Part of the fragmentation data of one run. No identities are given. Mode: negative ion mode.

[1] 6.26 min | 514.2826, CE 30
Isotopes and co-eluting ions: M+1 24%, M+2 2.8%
- Top (> 60 %): 514.282
- Low (≤ 5 %): 514.140; 514.427; 514.465

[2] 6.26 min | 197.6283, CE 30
- Top (> 60 %): 50.073; 55.584; 64.768; 66.875; 68.623; 144.655; 185.021; 190.241

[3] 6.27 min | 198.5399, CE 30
- Top (> 60 %): 58.015; 66.977; 87.636; 111.209

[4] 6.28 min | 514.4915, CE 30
- Top (> 60 %): 57.142
- High (25–60 %): 57.145

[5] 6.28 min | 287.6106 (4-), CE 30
- Top (> 60 %): 287.610
- Mid (5–25 %): 197.312; 478.263
- Low (≤ 5 %): 96.959; 101.423; 112.105; 115.937; 248.258; 304.196; 679.702

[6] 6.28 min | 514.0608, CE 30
- Top (> 60 %): 514.282
- Low (≤ 5 %): 514.140; 514.426; 514.465

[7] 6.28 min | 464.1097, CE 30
- Top (> 60 %): 74.023
- Mid (5–25 %): 402.300
- Low (≤ 5 %): 116.071; 116.082

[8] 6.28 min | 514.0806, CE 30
- Top (> 60 %): 514.282
- Low (≤ 5 %): 514.098; 514.427; 514.462

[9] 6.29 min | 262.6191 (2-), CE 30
- Top (> 60 %): 74.023; 96.959; 262.619
- High (25–60 %): 451.216
- Mid (5–25 %): 51.953; 92.699; 97.066; 117.486; 209.659; 348.557

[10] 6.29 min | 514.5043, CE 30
- Top (> 60 %): 514.282
- Low (≤ 5 %): 514.139; 514.426; 514.465

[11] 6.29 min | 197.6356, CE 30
- Top (> 60 %): 51.990; 63.024; 73.211; 74.701; 79.249; 141.097

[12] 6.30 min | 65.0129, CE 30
- Top (> 60 %): 65.013
- Low (≤ 5 %): 60.056; 61.659

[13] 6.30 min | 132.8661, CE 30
- Top (> 60 %): 132.866
- Low (≤ 5 %): 54.835; 79.154; 90.490; 95.958; 101.761; 127.328

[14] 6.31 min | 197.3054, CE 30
- Top (> 60 %): 52.958; 70.913; 110.010; 144.087; 166.999; 174.967; 176.816; 179.013; 184.166; 192.044

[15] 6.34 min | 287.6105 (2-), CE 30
- Top (> 60 %): 287.611
- High (25–60 %): 96.959
- Mid (5–25 %): 478.261
- Low (≤ 5 %): 137.758; 199.694; 199.711; 343.669; 406.734; 410.329; 479.265

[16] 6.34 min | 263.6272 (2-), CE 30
- Top (> 60 %): 74.023; 263.627
- High (25–60 %): 453.230
- Mid (5–25 %): 96.958
- Low (≤ 5 %): 50.358; 116.070; 246.199; 369.412; 397.203; 454.231

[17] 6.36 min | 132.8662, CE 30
- Top (> 60 %): 132.866
- Low (≤ 5 %): 53.279; 99.510

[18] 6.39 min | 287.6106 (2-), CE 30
- Top (> 60 %): 287.611
- High (25–60 %): 96.958
- Mid (5–25 %): 478.261
- Low (≤ 5 %): 71.901; 71.905; 200.203; 479.262

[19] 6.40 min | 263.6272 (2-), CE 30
- Top (> 60 %): 74.023; 263.627
- High (25–60 %): 96.958; 453.230
- Mid (5–25 %): 454.234
- Low (≤ 5 %): 133.926; 200.115; 200.132; 359.626; 410.392

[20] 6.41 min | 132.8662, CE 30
- Top (> 60 %): 132.866
- Low (≤ 5 %): 68.909; 69.891; 84.076; 112.114

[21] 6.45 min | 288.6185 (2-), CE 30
- Top (> 60 %): 288.618
- Mid (5–25 %): 96.958; 480.277
- Low (≤ 5 %): 72.153; 72.158; 481.279

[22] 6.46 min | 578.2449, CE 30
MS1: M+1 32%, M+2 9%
- Top (> 60 %): 498.288
- Low (≤ 5 %): 55.365; 55.368; 124.568; 578.247

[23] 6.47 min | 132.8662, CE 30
- Top (> 60 %): 132.866
- Low (≤ 5 %): 64.200; 65.854

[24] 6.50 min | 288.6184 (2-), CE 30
- Top (> 60 %): 288.618
- Mid (5–25 %): 96.958; 480.276
- Low (≤ 5 %): 72.153; 199.679; 199.699; 213.326; 481.286; 511.328; 511.580

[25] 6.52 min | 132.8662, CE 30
- Top (> 60 %): 132.866
- Low (≤ 5 %): 50.474; 52.794; 65.292; 73.704; 106.939

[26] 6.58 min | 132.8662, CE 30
- Top (> 60 %): 132.866
- Low (≤ 5 %): 65.384; 73.897; 86.477; 115.486

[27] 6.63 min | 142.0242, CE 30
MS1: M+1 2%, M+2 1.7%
- Top (> 60 %): 65.886; 71.023; 97.002; 114.029

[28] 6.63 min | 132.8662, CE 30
- Top (> 60 %): 132.866
- Low (≤ 5 %): 52.387; 58.578; 68.988; 70.362; 105.728

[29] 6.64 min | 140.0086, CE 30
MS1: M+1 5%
- Top (> 60 %): 97.003
- Mid (5–25 %): 50.714; 66.914; 70.135; 75.640

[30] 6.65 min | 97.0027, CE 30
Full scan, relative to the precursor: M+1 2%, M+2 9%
- Top (> 60 %): 97.003
- Mid (5–25 %): 53.939; 76.995; 80.914

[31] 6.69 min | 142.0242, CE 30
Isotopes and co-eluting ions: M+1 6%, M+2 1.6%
- Top (> 60 %): 56.960; 71.024; 73.943

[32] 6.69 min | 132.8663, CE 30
- Top (> 60 %): 132.866
- Low (≤ 5 %): 53.232; 57.878; 90.386

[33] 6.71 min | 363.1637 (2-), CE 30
- Top (> 60 %): 275.148; 551.307
- High (25–60 %): 85.028; 113.023
- Mid (5–25 %): 59.012; 193.035; 275.650; 363.162; 533.289; 557.053

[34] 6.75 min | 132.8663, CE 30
- Top (> 60 %): 132.866
- Low (≤ 5 %): 58.161; 79.360; 84.682

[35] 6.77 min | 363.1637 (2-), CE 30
- Top (> 60 %): 275.148; 551.302
- High (25–60 %): 113.023
- Mid (5–25 %): 59.012; 85.028; 99.007; 175.024; 275.650
- Low (≤ 5 %): 71.012; 363.166

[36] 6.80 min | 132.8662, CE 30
- Top (> 60 %): 132.866
- Low (≤ 5 %): 69.825; 79.586; 103.406; 105.043

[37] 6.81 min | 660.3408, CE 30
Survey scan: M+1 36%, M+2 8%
- Top (> 60 %): 660.341
- Low (≤ 5 %): 73.370; 165.081; 498.287

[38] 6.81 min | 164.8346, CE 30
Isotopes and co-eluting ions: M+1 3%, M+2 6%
- Top (> 60 %): 164.835
- Low (≤ 5 %): 121.028; 162.851

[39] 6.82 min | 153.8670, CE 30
- Top (> 60 %): 153.867
- Low (≤ 5 %): 59.935; 84.019; 111.030; 141.902

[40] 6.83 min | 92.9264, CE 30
- Top (> 60 %): 92.926
- Mid (5–25 %): 93.033

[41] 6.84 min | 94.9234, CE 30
- Top (> 60 %): 94.924
- Mid (5–25 %): 51.941

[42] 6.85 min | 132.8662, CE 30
- Top (> 60 %): 132.866
- Mid (5–25 %): 115.919
- Low (≤ 5 %): 110.998; 111.007

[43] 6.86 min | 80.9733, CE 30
- Top (> 60 %): 59.584; 62.080

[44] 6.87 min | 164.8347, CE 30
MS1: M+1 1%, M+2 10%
- Top (> 60 %): 164.835
- Low (≤ 5 %): 77.916; 121.998

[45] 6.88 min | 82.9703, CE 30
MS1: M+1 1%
- Top (> 60 %): 66.958
- High (25–60 %): 73.663

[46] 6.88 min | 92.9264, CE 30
- Top (> 60 %): 92.927
- Mid (5–25 %): 50.561; 58.197; 82.846

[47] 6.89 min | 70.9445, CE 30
- Top (> 60 %): 58.050; 61.594

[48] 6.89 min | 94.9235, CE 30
- Top (> 60 %): 94.923
- Mid (5–25 %): 70.931; 76.968

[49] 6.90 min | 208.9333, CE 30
- Top (> 60 %): 94.028
- High (25–60 %): 66.290; 116.495; 156.996; 159.663; 160.578

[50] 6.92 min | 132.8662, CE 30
- Top (> 60 %): 132.866
- Low (≤ 5 %): 68.582; 69.532

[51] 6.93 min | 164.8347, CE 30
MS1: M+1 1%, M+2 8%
- Top (> 60 %): 164.835
- Low (≤ 5 %): 121.028

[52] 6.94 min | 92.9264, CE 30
- Top (> 60 %): 92.926
- Mid (5–25 %): 51.558; 53.284; 53.783; 63.798

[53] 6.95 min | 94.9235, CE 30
- Top (> 60 %): 76.968; 94.923
- High (25–60 %): 51.074; 90.885

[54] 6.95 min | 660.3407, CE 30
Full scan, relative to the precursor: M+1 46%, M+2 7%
- Top (> 60 %): 660.341
- Mid (5–25 %): 56.030; 113.063; 364.188

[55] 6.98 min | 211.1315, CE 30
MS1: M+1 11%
- Top (> 60 %): 211.131
- High (25–60 %): 120.074; 121.080
- Mid (5–25 %): 73.014; 75.029; 76.036; 149.109; 167.141
- Low (≤ 5 %): 148.102; 193.100

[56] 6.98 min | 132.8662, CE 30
- Top (> 60 %): 132.866
- Low (≤ 5 %): 61.797; 74.585; 87.820

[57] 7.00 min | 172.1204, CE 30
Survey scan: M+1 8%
- Top (> 60 %): 154.087; 172.120
- High (25–60 %): 73.014
- Low (≤ 5 %): 61.912; 93.033; 94.942; 120.940; 164.904

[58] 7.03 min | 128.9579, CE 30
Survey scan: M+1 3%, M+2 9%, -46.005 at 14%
- Top (> 60 %): 58.397; 88.604

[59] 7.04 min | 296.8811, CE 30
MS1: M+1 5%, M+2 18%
- Top (> 60 %): 128.958
- Mid (5–25 %): 199.539
- Low (≤ 5 %): 201.547

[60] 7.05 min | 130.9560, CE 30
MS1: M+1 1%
- Top (> 60 %): 56.197; 113.411

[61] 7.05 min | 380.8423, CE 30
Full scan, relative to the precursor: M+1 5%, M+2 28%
- Top (> 60 %): 128.958
- Low (≤ 5 %): 50.962; 58.407; 107.316; 118.756; 137.664; 203.468; 209.655; 227.946

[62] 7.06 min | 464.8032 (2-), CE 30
- Top (> 60 %): 128.958
- Mid (5–25 %): 197.619; 197.641
- Low (≤ 5 %): 67.596; 70.645; 384.512; 810.304

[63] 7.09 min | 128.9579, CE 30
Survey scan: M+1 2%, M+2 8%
- Top (> 60 %): 58.612; 99.650; 101.343

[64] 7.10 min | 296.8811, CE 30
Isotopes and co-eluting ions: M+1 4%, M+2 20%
- Top (> 60 %): 128.958
- Mid (5–25 %): 199.536
- Low (≤ 5 %): 97.915; 120.498

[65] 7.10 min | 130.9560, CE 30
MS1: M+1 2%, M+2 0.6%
- Top (> 60 %): 62.666; 64.922; 71.541; 72.799; 74.420; 107.046; 111.270

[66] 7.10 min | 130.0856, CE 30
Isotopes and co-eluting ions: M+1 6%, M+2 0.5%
- Top (> 60 %): 130.086
- Low (≤ 5 %): 54.275; 58.485; 99.131

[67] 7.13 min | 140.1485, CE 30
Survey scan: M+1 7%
- Top (> 60 %): 140.149
- Mid (5–25 %): 50.192; 67.950; 79.571; 80.470; 104.428

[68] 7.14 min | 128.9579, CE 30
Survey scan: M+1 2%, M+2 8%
- Top (> 60 %): 52.504; 58.118; 93.417

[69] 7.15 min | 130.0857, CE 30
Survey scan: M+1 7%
- Top (> 60 %): 130.086
- Low (≤ 5 %): 54.251; 61.557; 96.990; 106.791; 120.463

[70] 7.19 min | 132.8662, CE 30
- Top (> 60 %): 132.866
- Low (≤ 5 %): 71.012; 83.977; 105.870

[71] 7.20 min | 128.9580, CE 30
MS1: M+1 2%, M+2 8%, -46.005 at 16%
- Top (> 60 %): 57.546; 59.372; 74.217; 74.231; 74.512; 90.863; 103.846

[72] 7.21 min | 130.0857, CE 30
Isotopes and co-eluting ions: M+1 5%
- Top (> 60 %): 130.086
- Mid (5–25 %): 60.007; 113.863; 113.981; 128.146

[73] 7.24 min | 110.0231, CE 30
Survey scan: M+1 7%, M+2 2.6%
- Top (> 60 %): 110.023
- Mid (5–25 %): 57.071; 66.034; 102.039; 105.081; 105.134

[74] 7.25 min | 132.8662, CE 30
- Top (> 60 %): 132.866
- Low (≤ 5 %): 59.291; 71.012; 73.793; 76.685; 83.857

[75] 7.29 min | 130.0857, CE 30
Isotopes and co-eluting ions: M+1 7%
- Top (> 60 %): 130.086
- Mid (5–25 %): 84.365; 92.297; 116.042

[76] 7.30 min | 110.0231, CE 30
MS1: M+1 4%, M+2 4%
- Top (> 60 %): 110.023
- Mid (5–25 %): 59.859; 76.525; 107.342

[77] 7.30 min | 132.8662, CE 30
- Top (> 60 %): 132.866
- Mid (5–25 %): 71.012
- Low (≤ 5 %): 87.044

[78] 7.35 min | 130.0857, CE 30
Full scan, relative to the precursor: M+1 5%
- Top (> 60 %): 130.085
- Mid (5–25 %): 60.807; 65.289; 66.430; 75.851; 109.393; 119.201; 128.196

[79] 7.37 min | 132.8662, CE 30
- Top (> 60 %): 132.866
- Mid (5–25 %): 71.012
- Low (≤ 5 %): 94.105

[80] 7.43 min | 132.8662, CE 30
- Top (> 60 %): 132.866
- Mid (5–25 %): 71.012
- Low (≤ 5 %): 77.911; 87.007; 103.141

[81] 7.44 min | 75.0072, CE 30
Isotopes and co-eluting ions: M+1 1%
- Top (> 60 %): 75.007
- Low (≤ 5 %): 63.051

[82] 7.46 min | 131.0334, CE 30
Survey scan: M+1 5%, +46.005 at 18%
- Top (> 60 %): 85.028
- Mid (5–25 %): 51.850; 54.186; 76.303; 85.762; 131.033

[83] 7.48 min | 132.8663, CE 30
- Top (> 60 %): 132.866
- Mid (5–25 %): 71.012
- Low (≤ 5 %): 87.007; 97.091; 105.114

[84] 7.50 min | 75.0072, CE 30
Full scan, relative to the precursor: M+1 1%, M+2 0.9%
- Top (> 60 %): 75.007
- Low (≤ 5 %): 50.792; 56.640; 63.039; 66.224

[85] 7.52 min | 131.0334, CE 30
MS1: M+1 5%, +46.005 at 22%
- Top (> 60 %): 85.028
- High (25–60 %): 131.035
- Mid (5–25 %): 57.337; 68.916; 85.750

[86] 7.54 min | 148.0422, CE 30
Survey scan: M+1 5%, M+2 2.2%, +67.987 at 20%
- Top (> 60 %): 67.285; 69.611; 76.769; 80.583; 92.674; 108.787; 129.373; 131.070

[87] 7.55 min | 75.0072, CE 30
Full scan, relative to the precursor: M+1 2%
- Top (> 60 %): 75.007
- Low (≤ 5 %): 64.167; 69.200

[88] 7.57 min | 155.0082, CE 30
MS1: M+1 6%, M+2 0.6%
- Top (> 60 %): 111.018

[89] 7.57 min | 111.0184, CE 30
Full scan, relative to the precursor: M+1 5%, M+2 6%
- Top (> 60 %): 111.018
- Mid (5–25 %): 67.028
- Low (≤ 5 %): 73.508; 83.176; 100.027; 103.532; 107.505

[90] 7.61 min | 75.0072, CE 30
- Top (> 60 %): 75.007
- Low (≤ 5 %): 50.563; 55.710; 58.749; 70.458

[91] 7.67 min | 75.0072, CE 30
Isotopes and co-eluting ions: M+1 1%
- Top (> 60 %): 75.007
- Low (≤ 5 %): 57.294; 58.104; 64.946; 72.991

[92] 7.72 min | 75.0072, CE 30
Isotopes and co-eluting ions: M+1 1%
- Top (> 60 %): 75.007
- Low (≤ 5 %): 53.229; 54.006; 56.881; 72.991

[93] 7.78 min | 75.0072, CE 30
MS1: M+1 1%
- Top (> 60 %): 75.007
- Low (≤ 5 %): 51.214; 52.962; 57.364; 59.564; 60.075; 70.510; 72.992

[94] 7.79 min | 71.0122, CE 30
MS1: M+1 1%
- Top (> 60 %): 71.012

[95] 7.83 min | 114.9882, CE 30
- Top (> 60 %): 70.926; 72.930; 72.969; 73.954; 80.916; 85.919; 91.005; 98.972; 109.031; 113.054

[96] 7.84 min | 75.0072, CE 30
- Top (> 60 %): 75.007
- Low (≤ 5 %): 67.166; 72.992

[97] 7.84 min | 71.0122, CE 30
- Top (> 60 %): 71.012
- Mid (5–25 %): 53.456; 60.203

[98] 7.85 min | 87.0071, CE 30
- Top (> 60 %): 87.007
- Mid (5–25 %): 52.195; 52.857; 55.520; 70.447

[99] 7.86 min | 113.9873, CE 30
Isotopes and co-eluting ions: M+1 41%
- Top (> 60 %): 57.861; 71.992; 77.986; 95.272

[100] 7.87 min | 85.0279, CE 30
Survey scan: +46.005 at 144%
- Top (> 60 %): 55.017; 85.028
- High (25–60 %): 57.033; 78.034

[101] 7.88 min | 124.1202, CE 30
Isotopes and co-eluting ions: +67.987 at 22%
- Top (> 60 %): 124.120
- High (25–60 %): 79.956
- Mid (5–25 %): 77.450

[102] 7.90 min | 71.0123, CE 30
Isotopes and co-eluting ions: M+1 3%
- Top (> 60 %): 71.012

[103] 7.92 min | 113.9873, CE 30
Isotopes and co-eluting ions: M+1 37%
- Top (> 60 %): 62.643; 68.608; 86.031
- High (25–60 %): 51.363; 51.444; 54.521; 76.490

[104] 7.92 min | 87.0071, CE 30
- Top (> 60 %): 87.007
- Mid (5–25 %): 51.240; 52.963

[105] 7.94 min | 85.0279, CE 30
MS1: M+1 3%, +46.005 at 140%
- Top (> 60 %): 55.017; 57.033; 71.953; 77.559
- High (25–60 %): 53.466; 73.274; 80.462

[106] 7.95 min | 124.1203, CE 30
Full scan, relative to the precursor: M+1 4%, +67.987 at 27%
- Top (> 60 %): 124.120
- Mid (5–25 %): 63.756; 79.956

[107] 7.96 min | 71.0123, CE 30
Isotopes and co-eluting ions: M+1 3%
- Top (> 60 %): 71.012
- Mid (5–25 %): 53.158; 53.929; 57.816

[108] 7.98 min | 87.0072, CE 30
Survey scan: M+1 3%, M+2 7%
- Top (> 60 %): 87.007
- Mid (5–25 %): 69.338; 72.772

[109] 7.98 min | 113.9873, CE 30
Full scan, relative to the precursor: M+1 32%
- Top (> 60 %): 51.004; 51.982; 59.961; 73.454; 76.465; 79.742; 82.499; 107.175

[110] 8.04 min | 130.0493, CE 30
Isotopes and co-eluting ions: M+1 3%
- Top (> 60 %): 88.039
- Mid (5–25 %): 71.198; 91.395; 118.261

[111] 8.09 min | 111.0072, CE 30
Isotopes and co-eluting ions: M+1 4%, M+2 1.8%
- Top (> 60 %): 111.007
- Mid (5–25 %): 67.017

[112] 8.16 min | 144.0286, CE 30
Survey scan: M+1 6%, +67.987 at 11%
- Top (> 60 %): 144.029
- Mid (5–25 %): 68.305; 73.192; 100.038; 122.784; 139.740

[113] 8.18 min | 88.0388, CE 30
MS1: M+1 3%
- Top (> 60 %): 88.039
- Low (≤ 5 %): 53.867; 56.534

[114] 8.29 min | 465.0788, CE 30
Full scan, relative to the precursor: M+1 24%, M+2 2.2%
- Top (> 60 %): 191.055
- Mid (5–25 %): 179.034; 353.086
- Low (≤ 5 %): 173.045

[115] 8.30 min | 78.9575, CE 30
- Top (> 60 %): 78.957

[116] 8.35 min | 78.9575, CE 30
- Top (> 60 %): 78.957

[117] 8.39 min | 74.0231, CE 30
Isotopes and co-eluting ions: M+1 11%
- Top (> 60 %): 74.023
- Low (≤ 5 %): 59.611; 66.696

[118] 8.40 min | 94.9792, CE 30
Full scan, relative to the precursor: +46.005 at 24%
- Top (> 60 %): 79.956; 94.979
- Mid (5–25 %): 60.975; 76.968

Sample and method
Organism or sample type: Homo sapiens
Instrument: Thermo Q Exactive Plus Orbitrap
Material: jejunum lumen supernatant
Method: HILIC, negative mode
Time: time point 13
Sample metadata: factor: Time point 13
Title: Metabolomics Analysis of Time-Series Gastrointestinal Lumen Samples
